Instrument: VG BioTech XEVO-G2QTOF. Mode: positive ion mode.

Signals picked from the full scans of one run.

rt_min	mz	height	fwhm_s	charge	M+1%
4.89	649.198	3.9e2	3	1	50
4.89	171.143	1.7e2	1	-	-
4.89	209.149	1.5e2	4	-	-
4.90	609.175	3.5e2	2	-	-
4.91	265.181	1.2e2	1	-	-
4.91	182.989	1.9e2	3	-	-
4.91	689.242	1.8e2	1	-	-
4.91	141.958	1.3e2	10	-	-
4.92	835.301	1.5e2	1	-	-
4.92	545.202	1.3e2	1	-	-
4.92	581.212	3.6e2	2	-	-
4.92	184.985	2.0e2	1	-	-
4.92	149.930	1.8e2	1	-	-
4.92	169.971	1.7e2	1	-	-
4.92	502.268	1.3e2	3	-	-
4.92	511.197	4.1e2	5	1	39
4.92	288.125	3.2e2	1	-	-
4.92	169.980	3.0e2	3	-	-
4.92	655.167	1.7e2	1	-	-
4.92	143.105	1.6e2	2	-	-
4.92	582.205	1.6e2	2	-	-
4.92	593.174	1.4e2	1	-	-
4.92	209.158	1.3e2	3	-	-
4.92	235.130	1.3e2	1	-	-
4.92	440.197	1.2e2	3	-	-
4.92	192.150	1.2e2	1	-	-
4.92	457.207	3.9e2	1	1	24
4.92	483.201	3.6e2	2	-	-
4.92	449.110	3.6e2	2	-	-
4.92	439.200	3.5e2	1	-	-
4.92	421.182	2.6e2	1	-	-
4.92	125.096	1.6e2	6	-	-
4.92	181.125	1.3e2	2	-	-
4.92	137.096	1.2e2	3	-	-
4.93	527.191	3.0e2	2	-	-
4.93	133.101	2.5e2	3	-	-
4.93	167.106	2.4e2	1	-	-
4.93	495.170	2.1e2	1	-	-
4.93	591.146	1.5e2	2	-	-
4.93	818.289	1.3e2	1	-	-
4.93	610.178	1.2e2	4	-	-
4.93	609.152	3.7e2	2	-	-
4.93	581.206	3.7e2	2	-	-
4.93	545.192	2.0e2	1	-	-
4.93	187.143	1.7e2	3	-	-
4.93	149.095	1.6e2	2	-	-
4.93	579.155	1.6e2	1	-	-
4.93	186.955	3.2e2	5	-	-
4.93	618.243	2.2e2	2	-	-
4.93	457.190	1.8e2	3	-	-
4.93	155.107	1.8e2	5	-	-
4.93	611.154	1.2e2	3	-	-
4.93	233.113	1.2e2	2	-	-
4.96	629.186	2.0e2	4	-	-
4.96	181.121	1.8e2	4	-	-
4.96	89.506	1.2e2	4	-	-
4.96	182.984	1.9e2	4	-	-
4.96	834.298	4.3e2	3	-	-
4.97	350.148	1.9e2	4	-	-
4.97	630.271	3.8e2	1	-	-
4.97	184.988	2.1e2	3	-	-
4.97	199.987	1.7e2	2	-	-
4.98	128.951	2.7e2	4	-	-
4.98	143.038	2.3e2	4	-	-
4.98	622.264	1.3e2	2	-	-
4.98	113.964	1.2e2	3	-	-
4.98	195.137	2.8e2	1	-	-
4.98	169.125	1.5e2	1	-	-
4.98	110.019	3.8e2	6	-	-
4.98	835.269	3.1e2	1	-	-
4.98	449.096	2.2e2	1	-	-
4.98	153.125	1.7e2	1	-	-
4.98	835.301	1.4e2	1	-	-
4.98	139.987	1.3e2	1	-	-
4.98	111.521	1.3e2	1	-	-
4.99	225.149	2.0e2	1	-	-
4.99	171.992	2.8e2	2	-	-
4.99	156.966	1.8e2	1	-	-
4.99	130.046	1.8e2	2	-	-
4.99	628.181	1.3e2	1	-	-
5.00	130.009	2.7e2	1	-	-
5.00	563.198	2.3e2	1	-	-
5.00	183.139	1.7e2	1	-	-
5.00	112.018	3.6e2	4	-	-
5.00	128.948	2.2e2	2	-	-
5.00	309.201	1.5e2	1	-	-
5.00	566.187	1.2e2	1	-	-
5.00	130.966	4.2e2	3	-	-
5.00	125.060	1.3e2	1	-	-
5.00	171.148	1.4e2	6	-	-
5.00	147.931	1.2e2	3	-	-
5.00	581.211	1.2e2	2	-	-
5.01	805.296	4.0e2	1	-	-
5.01	169.978	3.8e2	2	-	-
5.01	102.012	2.0e2	4	-	-
5.01	139.111	1.5e2	3	-	-
5.01	629.168	1.4e2	2	-	-
5.01	355.097	1.4e2	2	-	-
5.01	251.136	1.3e2	2	-	-
5.01	163.037	3.9e2	2	-	-
5.01	610.179	1.7e2	1	-	-
5.01	190.955	1.4e2	1	-	-
5.01	497.212	1.3e2	1	-	-
5.01	224.164	1.3e2	3	-	-
5.01	628.186	2.7e2	1	-	-
5.02	186.953	2.4e2	1	-	-
5.02	565.166	1.8e2	2	-	-
5.02	169.974	3.5e2	2	-	-
5.02	89.509	1.5e2	2	-	-
5.02	155.109	1.4e2	9	-	-
5.02	416.347	2.4e2	2	-	-
5.02	565.189	2.1e2	3	-	-
5.02	225.146	1.4e2	7	-	-
5.02	595.176	1.2e2	1	-	-
5.03	646.272	1.7e2	2	-	-
5.03	777.264	1.5e2	2	-	-
5.03	533.185	1.4e2	2	-	-
5.03	236.145	1.4e2	2	-	-
5.03	659.383	1.3e2	2	-	-
5.03	90.507	1.4e2	3	-	-
5.03	393.240	1.3e2	2	-	-
5.03	233.152	1.3e2	5	-	-
5.03	169.978	1.3e2	2	-	-
5.05	763.125	3.0e2	9	-	-
5.06	610.131	1.4e2	12	-	-
5.06	217.155	1.2e2	4	-	-
5.07	1249.289	4.1e2	6	-	-
5.07	666.183	2.7e2	7	-	-
5.07	581.201	2.6e2	5	-	-
5.07	1170.351	2.1e2	6	-	-
5.07	1153.352	2.0e2	6	-	-
5.09	547.207	2.8e2	7	-	-
5.09	765.129	2.4e2	9	-	-
5.09	729.177	1.3e2	8	-	-
5.10	195.135	2.1e2	8	-	-
5.10	1256.354	1.7e2	6	-	-
5.10	439.163	1.2e2	6	-	-
5.14	1256.387	1.3e2	7	-	-
5.14	497.226	1.2e2	6	-	-
5.15	254.153	2.7e2	7	-	-
5.15	449.109	2.3e2	10	-	-
5.15	531.219	1.3e2	8	-	-
5.16	1133.323	1.7e2	7	-	-
5.16	1116.341	1.4e2	4	-	-
5.18	362.096	2.6e2	5	-	-
5.18	761.139	1.8e2	4	1	53
5.18	186.954	1.7e2	12	-	-
5.18	646.244	1.3e2	7	-	-
5.18	112.019	1.3e2	11	-	-
5.18	482.166	1.1e2	10	-	-
5.20	158.002	4.2e2	12	-	-
5.20	537.207	3.7e2	7	1	27
5.20	663.123	3.6e2	9	-	-
5.20	463.175	2.3e2	4	-	-
5.20	820.273	1.3e2	8	-	-
5.21	439.284	3.4e2	4	-	-
5.21	1017.386	1.6e2	9	-	-
5.21	643.170	1.5e2	8	-	-
5.22	643.198	1.3e2	8	-	-
5.23	1017.339	3.5e2	5	-	-
5.23	153.127	1.5e2	5	-	-
5.28	495.202	2.0e2	14	-	-
5.28	527.206	1.3e2	7	-	-
5.28	219.176	1.2e2	8	-	-
5.29	713.191	1.2e2	8	-	-
5.31	1217.331	4.1e2	4	-	-
5.31	720.158	3.2e2	8	-	-
5.31	595.171	2.8e2	10	-	-
5.31	721.112	1.6e2	4	-	-
5.33	1120.372	3.4e2	3	-	-
5.33	529.222	2.7e2	8	-	-
5.33	632.178	2.1e2	6	-	-
5.33	1217.292	1.7e2	8	-	-
5.33	233.155	1.6e2	7	-	-
5.33	211.169	1.2e2	11	-	-
5.34	513.210	3.1e2	6	-	-
5.34	475.180	2.7e2	6	-	-
5.34	163.038	2.2e2	5	-	-
5.34	612.162	2.1e2	8	-	-
5.36	553.238	4.0e2	6	1	49
5.36	583.213	3.1e2	4	-	-
5.36	650.193	2.9e2	7	-	-
5.36	737.344	1.9e2	4	-	-
5.39	485.254	2.0e2	5	-	-
5.39	209.156	1.7e2	5	-	-
5.40	195.133	1.3e2	3	-	-
5.40	442.271	1.2e2	3	-	-
5.40	123.115	1.2e2	6	-	-
5.41	621.185	2.3e2	2	-	-
5.41	171.991	2.0e2	5	-	-
5.41	497.214	1.9e2	2	-	-
5.41	581.204	1.8e2	5	-	-
5.42	112.018	2.5e2	8	-	-
5.42	169.091	2.2e2	4	-	-
5.42	130.007	2.2e2	8	-	-
5.42	251.164	1.6e2	3	-	-
5.42	169.980	1.5e2	10	-	-
5.42	110.020	2.7e2	4	-	-
5.42	130.967	2.5e2	19	-	-
5.42	583.223	2.0e2	8	-	-
5.42	352.098	1.4e2	3	-	-
5.42	678.256	1.4e2	2	-	-
5.42	597.208	1.3e2	2	-	-
5.43	621.169	2.5e2	4	-	-
5.43	580.203	2.1e2	2	-	-
5.43	169.972	1.9e2	2	-	-
5.43	130.050	1.6e2	9	-	-
5.43	513.244	1.5e2	2	-	-
5.43	549.224	1.5e2	7	-	-
5.43	547.212	2.5e2	2	-	-
5.43	169.976	2.2e2	4	-	-
5.43	467.238	1.2e2	5	-	-
5.44	186.956	1.6e2	3	-	-
5.44	269.176	1.3e2	8	-	-
5.44	147.931	1.3e2	4	-	-
5.45	287.050	1.8e2	2	-	-
5.45	514.242	1.6e2	8	-	-
5.46	169.086	4.3e2	4	-	-
5.46	638.203	2.4e2	4	-	-
5.46	155.103	1.9e2	6	-	-
5.46	641.199	1.8e2	7	-	-
5.46	584.221	1.4e2	2	-	-
5.46	123.080	1.2e2	17	-	-
5.47	640.186	3.2e2	2	-	-
5.47	568.204	2.4e2	9	-	-
5.47	155.107	2.2e2	13	-	-
5.48	185.153	4.1e2	6	-	-
5.48	224.168	1.8e2	9	-	-
5.50	1170.373	3.9e2	8	1	35
5.50	628.160	3.4e2	8	-	-
5.50	547.188	2.4e2	8	-	-
5.50	135.117	1.2e2	8	-	-
5.54	586.234	4.3e2	8	-	-
5.54	667.206	2.9e2	9	-	-
5.54	765.144	2.8e2	9	-	-
5.54	1072.385	2.7e2	6	-	-
5.54	1055.389	1.8e2	7	-	-
5.54	209.156	1.5e2	10	-	-
5.56	1169.340	4.3e2	8	-	-
5.56	609.140	3.0e2	9	-	-
5.56	737.099	1.4e2	7	-	-
5.56	631.286	1.4e2	9	-	-
5.56	1303.241	1.2e2	6	-	-
5.58	499.189	3.3e2	12	1	44
5.58	525.270	3.1e2	4	-	-
5.58	628.173	2.1e2	9	-	-
5.58	153.126	1.7e2	8	-	-
5.59	449.107	2.2e2	12	-	-
5.59	481.182	1.4e2	8	-	-
5.60	169.085	4.2e2	6	-	-
5.60	112.014	1.6e2	4	-	-
5.60	209.150	1.5e2	4	-	-
5.61	125.095	1.6e2	5	-	-
5.61	139.985	1.4e2	3	-	-
5.61	147.930	1.2e2	16	-	-
5.62	110.021	2.3e2	8	-	-
5.62	627.162	1.5e2	3	-	-
5.62	485.246	1.2e2	4	-	-
5.63	674.229	3.2e2	3	-	-
5.66	130.965	3.2e2	3	-	-
5.66	512.195	3.0e2	4	-	-
5.66	163.040	2.8e2	5	-	-
5.66	169.978	2.0e2	4	-	-
5.66	112.519	1.3e2	3	-	-
5.66	630.286	1.2e2	3	-	-
5.66	130.007	2.5e2	3	-	-
5.66	157.124	1.2e2	15	-	-
5.68	566.218	1.7e2	2	-	-
5.68	102.013	1.3e2	6	-	-
5.68	111.517	1.3e2	4	-	-
5.68	143.038	1.5e2	9	-	-
5.68	224.167	1.4e2	6	-	-
5.69	492.170	2.8e2	3	-	-
5.69	169.975	2.2e2	3	-	-
5.70	153.129	1.8e2	4	-	-
5.70	513.204	1.2e2	2	-	-
5.70	481.190	3.3e2	3	-	-
5.70	565.153	3.3e2	4	-	-
5.70	639.197	2.0e2	4	-	-
5.71	463.178	3.5e2	3	-	-
5.71	312.574	2.2e2	4	-	-
5.71	130.009	2.2e2	11	-	-
5.71	607.160	1.6e2	7	-	-
5.71	184.986	1.6e2	4	-	-
5.71	209.153	1.5e2	4	-	-
5.71	596.188	1.3e2	2	-	-
5.71	128.947	1.3e2	8	-	-
5.72	636.310	3.3e2	3	-	-
5.72	565.137	2.8e2	3	-	-
5.72	637.323	2.4e2	4	-	-
5.72	139.111	2.4e2	5	-	-
5.72	639.167	2.1e2	4	-	-
5.73	567.152	3.1e2	3	-	-
5.73	595.173	1.6e2	4	-	-
5.73	139.986	1.2e2	8	-	-
5.74	169.979	1.7e2	3	-	-
5.74	154.991	1.2e2	3	-	-
5.74	621.177	2.5e2	3	-	-
5.74	505.226	2.3e2	5	-	-
5.76	433.170	2.0e2	4	-	-
5.77	128.950	2.0e2	8	-	-
5.77	148.062	1.3e2	5	-	-
5.80	385.214	3.2e2	7	1	22
5.80	130.004	2.5e2	13	-	-
5.80	395.327	1.2e2	8	-	-
5.81	153.127	3.6e2	6	-	-
5.81	610.289	2.8e2	5	-	-
5.81	567.217	2.4e2	13	1	40
5.83	567.233	3.3e2	13	-	-
5.83	581.204	3.2e2	5	-	-
5.83	493.197	3.1e2	11	-	-
5.83	745.145	3.0e2	5	-	-
5.86	1040.400	4.1e2	8	-	-
5.86	1234.362	3.4e2	7	-	-
5.86	509.181	2.9e2	8	-	-
5.86	1219.317	2.4e2	8	-	-
5.86	745.118	2.0e2	10	-	-
5.86	749.154	2.0e2	10	-	-
5.86	188.956	1.8e2	6	-	-
5.88	583.228	2.3e2	9	-	-
5.88	568.282	1.9e2	6	-	-
5.88	721.106	1.3e2	10	-	-
5.88	239.159	1.2e2	6	-	-
5.88	1255.256	1.1e2	8	-	-
5.90	135.118	1.3e2	7	-	-
5.90	527.198	1.2e2	9	-	-
5.94	750.127	1.4e2	7	-	-
5.95	643.380	4.3e2	6	-	-
5.95	163.038	2.6e2	24	-	-
5.95	891.440	1.8e2	4	-	-
5.95	153.124	1.5e2	6	-	-
5.95	661.392	1.3e2	6	-	-
5.95	213.148	1.2e2	10	-	-
5.96	545.192	3.4e2	3	-	-
5.96	720.158	2.3e2	10	-	-
5.96	909.452	1.9e2	5	1	73
5.97	143.038	2.6e2	2	-	-
5.97	447.221	1.9e2	6	-	-
5.98	195.137	1.5e2	3	-	-
5.98	777.371	1.4e2	5	-	-
5.99	545.165	1.2e2	4	-	-
5.99	546.188	1.2e2	4	-	-
5.99	147.930	1.4e2	5	-	-
6.00	662.264	3.1e2	3	-	-
6.00	169.977	1.9e2	5	-	-
6.00	171.147	1.6e2	6	-	-
6.01	186.955	1.7e2	7	-	-
6.02	573.252	1.2e2	4	-	-
6.02	545.204	2.8e2	5	-	-
6.02	565.178	1.7e2	8	-	-
6.02	566.140	1.3e2	2	-	-
6.03	572.265	1.6e2	5	-	-
6.04	572.255	3.0e2	4	-	-
6.04	610.160	2.9e2	3	-	-
6.04	148.056	1.4e2	3	-	-
6.04	163.033	1.4e2	5	-	-
6.07	128.951	1.8e2	6	-	-
6.07	572.243	1.8e2	5	-	-
6.07	188.958	1.8e2	11	-	-
6.07	182.967	1.2e2	3	-	-
6.08	197.155	1.2e2	7	-	-
6.08	153.127	3.0e2	1	-	-
6.08	139.115	1.4e2	3	-	-
6.08	209.150	1.2e2	3	-	-
6.09	503.212	1.7e2	1	-	-
6.09	90.504	1.3e2	1	-	-
6.09	186.958	2.4e2	2	-	-
6.09	130.050	1.8e2	1	-	-
6.09	449.102	1.5e2	3	-	-
6.09	565.211	2.6e2	1	-	-
6.09	610.173	1.6e2	2	-	-
6.09	149.931	1.4e2	2	-	-
6.09	184.982	2.8e2	1	-	-
6.09	171.138	1.7e2	2	-	-
6.09	109.099	1.3e2	7	-	-
6.09	102.032	1.2e2	1	-	-
6.10	139.987	2.3e2	1	-	-
6.10	111.521	2.2e2	2	-	-
6.10	511.190	1.6e2	1	-	-
6.10	171.992	1.4e2	1	-	-
6.10	90.508	1.5e2	1	-	-
6.10	147.934	1.2e2	2	-	-
6.11	163.041	1.7e2	3	-	-
6.11	110.020	3.4e2	3	-	-
6.11	169.126	1.4e2	2	-	-
6.11	224.164	1.8e2	2	-	-
6.11	156.986	1.6e2	1	-	-
6.11	190.957	1.5e2	3	-	-
6.12	128.946	1.5e2	1	-	-
6.12	295.230	1.3e2	2	-	-
6.12	171.992	1.7e2	1	-	-
6.12	91.502	1.4e2	3	-	-
6.13	128.952	2.6e2	3	-	-
6.13	102.013	1.9e2	1	-	-
6.13	503.208	1.5e2	1	-	-
6.13	623.217	2.0e2	1	-	-
6.14	154.989	1.4e2	3	-	-
6.14	223.990	1.4e2	1	-	-
6.14	169.978	2.0e2	3	-	-
6.14	624.206	1.7e2	1	-	-
